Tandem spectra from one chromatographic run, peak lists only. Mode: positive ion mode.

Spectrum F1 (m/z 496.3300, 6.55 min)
478.3289 <1.00>; 477.3324 <0.83>; 184.0629 <0.38>; 185.0473 <0.15>; 104.0444 <0.12>; 186.0246 <0.07>; 105.0592 <0.05>; 476.3454 <0.05>

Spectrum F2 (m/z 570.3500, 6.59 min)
184.0736 <1.00>; 104.1069 <0.38>; 185.0771 <0.34>; 186.0781 <0.19>; 105.1102 <0.12>; 570.3487 <0.10>; 552.3365 <0.06>; 509.2057 <0.03>; 125.0005 <0.02>; 167.9799 <0.02>

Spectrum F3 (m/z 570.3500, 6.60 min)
551.2821 <1.00>; 552.2831 <0.53>; 184.0092 <0.24>; 185.0098 <0.07>; 553.3395 <0.03>

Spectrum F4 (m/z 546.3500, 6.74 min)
184.0735 <1.00>; 546.3461 <0.41>; 104.1069 <0.41>; 185.0770 <0.30>; 186.0778 <0.16>; 105.1102 <0.12>; 528.3355 <0.11>; 527.3334 <0.08>

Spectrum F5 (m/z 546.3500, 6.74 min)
527.3572 <1.00>; 528.3420 <0.52>; 184.0525 <0.29>; 529.3549 <0.10>; 185.0466 <0.10>; 526.4776 <0.03>; 186.0650 <0.02>

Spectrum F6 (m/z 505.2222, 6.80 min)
487.3176 <1.00>; 488.2864 <0.43>; 445.2243 <0.42>; 486.3855 <0.37>; 469.3416 <0.25>; 468.3628 <0.19>; 407.2539 <0.12>; 446.2801 <0.11>; 444.2904 <0.09>; 370.9138 <0.04>
408.4293 <0.04>; 362.3013 <0.04>; 364.2721 <0.03>; 402.3442 <0.03>; 459.4719 <0.03>; 403.3199 <0.03>; 363.3132 <0.03>; 467.7285 <0.02>; 361.2783 <0.02>; 375.3188 <0.02>
450.2822 <0.02>; 347.3939 <0.02>; 389.2252 <0.02>; 346.3403 <0.02>; 458.4371 <0.02>; 385.3308 <0.02>

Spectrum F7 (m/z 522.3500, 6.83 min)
184.0736 <1.00>; 104.1069 <0.41>; 185.0771 <0.38>; 522.3464 <0.27>; 186.0779 <0.25>; 105.1103 <0.12>; 504.3358 <0.12>; 503.3328 <0.03>; 339.2804 <0.02>

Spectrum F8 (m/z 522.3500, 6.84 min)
504.2946 <1.00>; 503.3170 <0.59>; 184.0020 <0.30>; 185.0139 <0.11>; 186.0256 <0.06>; 502.3330 <0.04>

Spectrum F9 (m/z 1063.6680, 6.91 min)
184.0735 <1.00>; 104.1069 <0.67>; 544.3401 <0.41>; 520.3404 <0.39>; 484.2526 <0.16>; 483.2485 <0.12>; 526.3301 <0.09>; 502.3293 <0.09>; 485.2549 <0.07>; 543.3259 <0.05>
124.9999 <0.03>; 258.1103 <0.03>; 105.1103 <0.02>; 542.3223 <0.02>

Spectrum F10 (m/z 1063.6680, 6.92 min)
544.3472 <1.00>; 520.3369 <0.74>; 623.4337 <0.21>; 647.4296 <0.20>; 543.3559 <0.20>; 542.3016 <0.16>; 502.3021 <0.13>; 526.3167 <0.12>; 534.3863 <0.05>; 483.2418 <0.05>
558.3481 <0.05>; 484.2143 <0.03>; 1004.6387 <0.03>

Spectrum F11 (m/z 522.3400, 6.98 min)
184.0735 <1.00>; 104.1069 <0.42>; 185.0771 <0.39>; 522.3460 <0.29>; 186.0777 <0.27>; 105.1102 <0.14>; 504.3350 <0.12>; 339.2807 <0.02>

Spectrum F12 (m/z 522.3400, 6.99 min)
504.2847 <1.00>; 184.0222 <0.19>; 503.3258 <0.18>; 185.0171 <0.09>; 186.0106 <0.05>; 502.2762 <0.04>

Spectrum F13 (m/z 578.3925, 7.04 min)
520.3775 <1.00>; 559.4899 <0.18>; 560.4689 <0.17>; 561.5363 <0.03>; 147.1260 <0.03>; 165.0588 <0.02>; 541.4583 <0.02>; 421.4648 <0.02>

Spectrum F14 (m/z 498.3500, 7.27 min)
184.0735 <1.00>; 185.0770 <0.42>; 186.0778 <0.32>; 104.1068 <0.04>; 498.3430 <0.04>; 480.3348 <0.03>

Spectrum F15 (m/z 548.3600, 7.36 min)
184.0736 <1.00>; 548.3615 <0.52>; 104.1069 <0.42>; 185.0770 <0.34>; 186.0778 <0.20>; 530.3535 <0.12>; 105.1102 <0.12>

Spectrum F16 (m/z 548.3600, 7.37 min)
530.2900 <1.00>; 529.2993 <0.49>; 183.9803 <0.28>; 184.9969 <0.08>; 528.3278 <0.04>; 185.9807 <0.03>

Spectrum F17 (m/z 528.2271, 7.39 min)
96.0807 <1.00>; 528.2287 <0.16>; 469.2722 <0.06>; 181.0265 <0.02>

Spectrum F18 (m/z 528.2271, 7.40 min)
472.0947 <1.00>; 378.1312 <0.96>; 469.1780 <0.92>; 510.2357 <0.85>; 387.2017 <0.55>; 241.0818 <0.36>; 448.1691 <0.34>; 377.0813 <0.28>; 433.0679 <0.24>; 322.0759 <0.22>
511.3250 <0.13>; 271.1299 <0.11>; 183.9210 <0.08>; 509.3113 <0.07>; 335.0891 <0.07>; 181.0168 <0.06>; 466.1836 <0.06>; 467.2934 <0.06>; 258.0338 <0.05>; 484.1573 <0.05>
215.0474 <0.05>; 430.2545 <0.04>; 468.4299 <0.04>; 485.3060 <0.04>; 328.2147 <0.03>; 124.9765 <0.03>; 416.0954 <0.03>; 374.1641 <0.02>

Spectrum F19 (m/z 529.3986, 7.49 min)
184.0235 <1.00>; 512.3997 <0.91>; 511.4318 <0.30>; 185.0345 <0.24>; 124.9757 <0.02>

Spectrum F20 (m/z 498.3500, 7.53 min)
184.0735 <1.00>; 104.1069 <0.39>; 185.0771 <0.35>; 186.0778 <0.22>; 498.3459 <0.14>; 105.1102 <0.12>; 480.3354 <0.07>; 479.3328 <0.03>; 315.2805 <0.02>; 314.2782 <0.02>

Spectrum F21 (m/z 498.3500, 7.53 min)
479.2997 <1.00>; 480.2856 <0.30>; 184.0627 <0.27>; 185.0394 <0.08>; 104.0671 <0.07>; 105.0913 <0.02>

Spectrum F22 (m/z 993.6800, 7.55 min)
497.3456 <1.00>; 496.3643 <0.77>; 498.3318 <0.60>; 600.4511 <0.30>; 601.4368 <0.23>; 479.3503 <0.18>; 599.4332 <0.17>; 478.3459 <0.11>; 480.3367 <0.10>; 511.3653 <0.07>
510.4817 <0.05>; 512.3630 <0.04>

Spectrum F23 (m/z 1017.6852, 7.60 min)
184.0735 <1.00>; 496.3404 <0.27>; 104.1069 <0.15>; 522.3561 <0.06>; 478.3294 <0.04>; 124.9999 <0.03>

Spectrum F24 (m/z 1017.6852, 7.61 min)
496.3120 <1.00>; 522.2830 <0.97>; 625.4047 <0.36>; 478.2933 <0.17>; 504.3023 <0.13>; 679.3158 <0.07>; 510.3336 <0.07>; 536.2971 <0.06>; 958.5776 <0.04>

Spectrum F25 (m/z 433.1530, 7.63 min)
376.9933 <1.00>; 335.0868 <0.75>; 279.0295 <0.33>; 320.9466 <0.28>; 215.0348 <0.12>; 244.9549 <0.10>; 271.1396 <0.10>; 222.9694 <0.08>; 159.0503 <0.03>; 415.2893 <0.03>
226.9662 <0.02>

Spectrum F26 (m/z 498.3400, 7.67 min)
184.0735 <1.00>; 104.1069 <0.46>; 185.0771 <0.40>; 186.0779 <0.29>; 498.3459 <0.17>; 105.1103 <0.16>; 480.3353 <0.09>; 315.2790 <0.03>

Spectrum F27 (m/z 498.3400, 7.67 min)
480.2678 <1.00>; 479.3067 <0.64>; 183.9822 <0.31>; 184.9856 <0.11>; 104.0074 <0.09>; 185.9794 <0.08>; 478.4207 <0.05>; 105.0579 <0.04>

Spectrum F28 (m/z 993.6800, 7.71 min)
184.0736 <1.00>; 104.1069 <0.65>; 497.3438 <0.61>; 496.3407 <0.44>; 498.3459 <0.40>; 185.0772 <0.19>; 105.1103 <0.11>; 479.3329 <0.10>; 478.3308 <0.07>; 480.3361 <0.07>
186.0780 <0.06>; 124.9999 <0.03>; 258.1117 <0.02>

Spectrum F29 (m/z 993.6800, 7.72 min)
497.2698 <1.00>; 496.2643 <0.74>; 498.2807 <0.63>; 600.3819 <0.29>; 601.3781 <0.26>; 479.2895 <0.17>; 599.4202 <0.15>; 478.3391 <0.14>; 480.2604 <0.11>; 511.3060 <0.07>
512.3120 <0.04>; 510.2391 <0.03>; 934.5837 <0.03>; 518.2626 <0.03>

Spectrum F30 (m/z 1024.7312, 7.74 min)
184.0735 <1.00>; 529.3996 <0.60>; 104.1069 <0.59>; 496.3405 <0.58>; 511.3893 <0.10>; 478.3297 <0.10>; 124.9999 <0.03>; 258.1105 <0.03>

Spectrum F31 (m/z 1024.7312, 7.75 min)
529.3899 <1.00>; 496.3522 <0.88>; 632.4665 <0.25>; 599.4590 <0.22>; 511.3773 <0.16>; 478.3711 <0.14>; 543.4144 <0.06>; 510.3855 <0.06>

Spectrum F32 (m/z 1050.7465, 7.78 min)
522.3519 <1.00>; 529.3741 <0.96>; 625.4406 <0.24>; 632.4972 <0.24>; 511.3773 <0.17>; 504.3180 <0.16>; 543.3943 <0.07>; 536.3505 <0.06>; 528.5849 <0.05>; 523.3486 <0.02>
991.5976 <0.02>

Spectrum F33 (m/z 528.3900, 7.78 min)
184.0737 <1.00>; 528.3942 <0.55>; 104.1070 <0.46>; 510.3832 <0.12>; 258.1108 <0.02>; 345.3282 <0.02>

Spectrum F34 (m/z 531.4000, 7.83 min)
184.0736 <1.00>; 104.1069 <0.44>; 185.0771 <0.38>; 531.4066 <0.32>; 186.0779 <0.27>; 105.1103 <0.14>; 513.3955 <0.13>; 348.3412 <0.03>

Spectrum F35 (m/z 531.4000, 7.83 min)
513.3313 <1.00>; 512.3681 <0.30>; 184.0026 <0.23>; 184.9998 <0.08>; 185.9763 <0.05>; 511.4789 <0.05>

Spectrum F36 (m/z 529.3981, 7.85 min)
512.3438 <1.00>; 184.0061 <0.26>; 511.4002 <0.23>; 185.0134 <0.06>

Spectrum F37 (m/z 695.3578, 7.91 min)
183.9881 <1.00>; 637.3300 <0.63>; 677.4934 <0.43>; 545.2652 <0.35>; 658.5484 <0.29>; 546.7549 <0.27>; 635.3582 <0.25>; 556.9303 <0.24>; 686.6678 <0.24>; 552.1292 <0.23>
415.1075 <0.21>; 646.3566 <0.19>; 510.2522 <0.18>; 463.4333 <0.18>; 519.3260 <0.16>; 633.5038 <0.15>; 607.3252 <0.15>; 507.3658 <0.14>; 678.3888 <0.14>; 518.4464 <0.13>
605.1705 <0.13>; 376.2239 <0.13>; 532.6266 <0.13>; 660.5389 <0.12>; 544.4255 <0.12>; 185.0547 <0.12>; 541.7535 <0.12>; 419.2812 <0.12>

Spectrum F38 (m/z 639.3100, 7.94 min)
583.2491 <1.00>; 527.1867 <0.27>; 582.2463 <0.21>; 639.3123 <0.17>; 526.1844 <0.12>; 395.0920 <0.08>; 394.0901 <0.08>; 393.0868 <0.05>; 338.0274 <0.03>; 337.0240 <0.03>
471.1234 <0.02>; 525.1804 <0.02>; 339.0287 <0.02>

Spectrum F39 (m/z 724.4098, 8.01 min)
638.3662 <1.00>; 706.5914 <0.46>; 637.4821 <0.34>; 665.4627 <0.25>; 675.3231 <0.20>; 544.2388 <0.15>; 707.5411 <0.14>; 388.2567 <0.13>; 184.0280 <0.13>; 395.3376 <0.13>
654.6993 <0.11>; 326.2536 <0.11>; 690.7395 <0.10>; 639.3793 <0.10>; 648.5184 <0.09>; 661.2574 <0.09>; 581.1176 <0.09>; 523.6469 <0.09>; 443.3109 <0.08>; 484.0894 <0.08>
481.5162 <0.07>; 231.1979 <0.07>; 462.3855 <0.07>; 582.3463 <0.07>; 679.4462 <0.07>; 519.2909 <0.07>; 705.7250 <0.07>; 397.1598 <0.06>

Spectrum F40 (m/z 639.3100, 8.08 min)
583.2496 <1.00>; 527.1871 <0.27>; 582.2467 <0.21>; 639.3130 <0.18>; 526.1849 <0.12>; 394.0904 <0.07>; 395.0920 <0.07>; 393.0871 <0.04>; 338.0273 <0.03>; 337.0249 <0.02>
471.1257 <0.02>; 339.0285 <0.02>; 525.1711 <0.02>

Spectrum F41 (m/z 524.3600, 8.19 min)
506.2942 <1.00>; 183.9774 <0.15>; 469.1190 <0.12>; 463.2050 <0.11>; 505.2936 <0.08>; 184.9409 <0.07>; 185.9507 <0.05>; 504.3702 <0.03>

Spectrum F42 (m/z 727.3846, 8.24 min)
669.3309 <1.00>; 613.2703 <0.79>; 369.1818 <0.36>; 557.2047 <0.15>; 371.9745 <0.05>; 258.3002 <0.05>; 510.6779 <0.05>; 114.9206 <0.05>; 516.0951 <0.05>; 227.9749 <0.05>
708.8385 <0.05>; 366.0524 <0.04>; 366.0678 <0.04>

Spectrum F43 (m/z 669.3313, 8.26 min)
613.2695 <1.00>; 369.1830 <0.97>; 557.2075 <0.52>; 669.3321 <0.48>; 313.1203 <0.28>; 181.0264 <0.17>; 283.1097 <0.11>; 245.0942 <0.07>; 383.1986 <0.04>; 501.1444 <0.03>
339.1725 <0.03>; 353.1885 <0.03>; 189.0314 <0.03>; 227.0471 <0.02>

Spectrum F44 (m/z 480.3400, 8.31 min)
480.3458 <1.00>; 339.2898 <0.14>; 104.1070 <0.11>; 240.0999 <0.05>; 184.0739 <0.03>; 181.0265 <0.03>; 308.2953 <0.01>; 124.9998 <0.01>

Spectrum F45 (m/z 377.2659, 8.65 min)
195.2081 <1.00>; 359.3106 <1.00>; 261.1310 <0.32>; 341.3869 <0.26>; 317.2908 <0.18>; 321.2134 <0.16>; 156.1183 <0.15>; 279.0766 <0.14>; 303.3631 <0.13>; 263.2502 <0.11>
345.3530 <0.11>; 246.8994 <0.10>; 319.3361 <0.10>; 141.0896 <0.10>; 177.0999 <0.09>; 271.3110 <0.08>; 179.1740 <0.08>; 162.8324 <0.08>; 335.3077 <0.08>; 157.1264 <0.08>
151.0157 <0.07>; 316.2830 <0.07>; 233.2207 <0.07>; 89.0845 <0.07>; 207.2257 <0.06>; 229.1819 <0.06>; 327.3207 <0.06>; 251.0860 <0.06>

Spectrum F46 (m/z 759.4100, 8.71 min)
184.0735 <1.00>; 401.2088 <0.45>; 283.2631 <0.28>; 701.3578 <0.23>; 284.2669 <0.09>; 185.0772 <0.06>; 661.4419 <0.06>; 245.0944 <0.05>; 164.9221 <0.04>; 133.0865 <0.03>
281.0508 <0.03>; 341.0198 <0.03>; 241.0620 <0.03>; 639.4628 <0.03>; 553.9214 <0.02>; 356.0735 <0.02>; 649.1216 <0.02>

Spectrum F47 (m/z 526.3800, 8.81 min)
508.3289 <1.00>; 184.0179 <0.86>; 185.0128 <0.36>; 507.3499 <0.26>; 186.0098 <0.21>; 509.3264 <0.04>; 506.3950 <0.03>

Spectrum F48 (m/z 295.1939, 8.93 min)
277.2113 <1.00>; 263.2696 <0.84>; 259.3155 <0.19>; 235.1169 <0.19>; 245.1832 <0.15>; 221.2055 <0.12>; 237.0571 <0.09>; 253.1121 <0.09>; 123.0166 <0.09>; 195.0620 <0.08>
278.2227 <0.08>; 267.2773 <0.07>; 213.1080 <0.07>; 231.1931 <0.07>; 171.0135 <0.06>; 185.1187 <0.06>; 199.2239 <0.06>; 276.2615 <0.05>; 137.1213 <0.05>; 211.2436 <0.05>
149.1277 <0.05>; 224.8595 <0.05>; 151.0906 <0.05>; 120.9212 <0.05>; 191.0271 <0.05>; 197.2081 <0.04>; 181.2233 <0.04>; 125.0874 <0.04>

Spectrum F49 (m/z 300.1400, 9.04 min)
283.2365 <1.00>; 282.3337 <0.51>; 264.1733 <0.28>; 291.7117 <0.13>; 264.8842 <0.12>; 153.1831 <0.11>; 180.9882 <0.05>; 242.0417 <0.04>; 81.0943 <0.03>; 165.0956 <0.03>

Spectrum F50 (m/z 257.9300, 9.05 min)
240.2129 <1.00>; 241.2247 <0.70>; 104.1423 <0.37>; 230.2666 <0.24>; 229.1558 <0.18>; 242.2842 <0.17>; 195.1617 <0.17>; 170.1454 <0.17>; 222.1915 <0.15>; 197.2213 <0.15>
124.0892 <0.13>; 216.9744 <0.13>; 239.0788 <0.13>; 200.1199 <0.09>; 163.1880 <0.09>; 214.2622 <0.08>; 130.0926 <0.08>; 210.1000 <0.08>; 198.1190 <0.07>; 105.0990 <0.06>
211.0996 <0.06>; 183.1225 <0.06>; 191.8603 <0.06>; 207.0296 <0.05>; 213.0936 <0.05>; 154.0405 <0.05>; 173.1891 <0.05>; 158.9865 <0.05>

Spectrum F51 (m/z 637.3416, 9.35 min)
637.3417 <1.00>; 581.2818 <0.97>; 353.1880 <0.92>; 525.2200 <0.22>; 165.0314 <0.12>; 297.1254 <0.11>; 241.0628 <0.07>; 229.0993 <0.02>; 239.0837 <0.02>

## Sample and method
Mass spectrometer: LTQ Velos ETD
Run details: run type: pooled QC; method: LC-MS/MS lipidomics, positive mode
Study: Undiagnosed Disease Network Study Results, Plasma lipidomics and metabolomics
